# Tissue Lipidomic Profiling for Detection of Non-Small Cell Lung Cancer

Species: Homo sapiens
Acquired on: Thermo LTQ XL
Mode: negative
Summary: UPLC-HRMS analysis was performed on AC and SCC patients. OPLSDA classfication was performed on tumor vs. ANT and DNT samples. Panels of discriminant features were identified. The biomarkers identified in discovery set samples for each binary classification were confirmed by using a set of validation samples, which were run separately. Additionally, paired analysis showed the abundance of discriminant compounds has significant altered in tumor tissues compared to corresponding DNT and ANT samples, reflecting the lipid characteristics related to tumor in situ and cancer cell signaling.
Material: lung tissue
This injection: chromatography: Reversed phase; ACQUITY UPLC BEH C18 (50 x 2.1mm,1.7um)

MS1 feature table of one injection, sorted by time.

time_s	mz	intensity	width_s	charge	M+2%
23	107.024	4.1e5	6	-	-
23	115.919	9.7e4	17	-	-
24	121.039	4.4e5	19	-	-
24	134.035	3.4e5	15	-	-
24	140.024	2.2e5	6	-	-
24	426.126	1.7e5	5	-	-
24	125.899	7.7e4	10	-	-
24	290.069	4.8e4	11	-	-
25	158.974	1.2e5	4	-	-
28	189.040	4.9e5	9	-	-
28	208.985	4.8e5	7	-	-
28	308.099	4.1e5	7	-	-
28	226.978	3.5e5	13	-	-
28	539.139	3.2e5	14	-	-
28	275.054	3.1e5	7	-	-
28	386.153	1.8e5	15	-	-
29	282.085	5.3e5	14	-	-
29	211.970	5.1e5	10	-	-
29	185.993	5.0e5	5	-	-
29	625.282	5.0e5	10	-	-
29	127.050	4.8e5	16	-	-
29	130.050	4.6e5	16	-	-
29	238.025	4.5e5	7	-	-
29	174.088	4.5e5	10	-	-
29	212.020	4.3e5	13	-	-
29	301.916	4.2e5	7	-	-
29	206.046	3.8e5	9	-	-
29	187.108	3.8e5	15	-	-
29	446.122	3.7e5	7	-	-
29	388.120	3.6e5	14	-	-
29	293.974	3.5e5	10	-	-
29	256.903	3.5e5	10	-	-
29	101.023	3.3e5	17	-	-
29	199.937	3.3e5	10	-	-
29	401.902	3.2e5	7	-	-
29	186.917	3.0e5	12	-	-
29	200.090	2.6e5	10	-	-
29	209.081	2.6e5	16	-	-
29	328.839	2.6e5	7	-	-
29	346.056	2.4e5	23	-	-
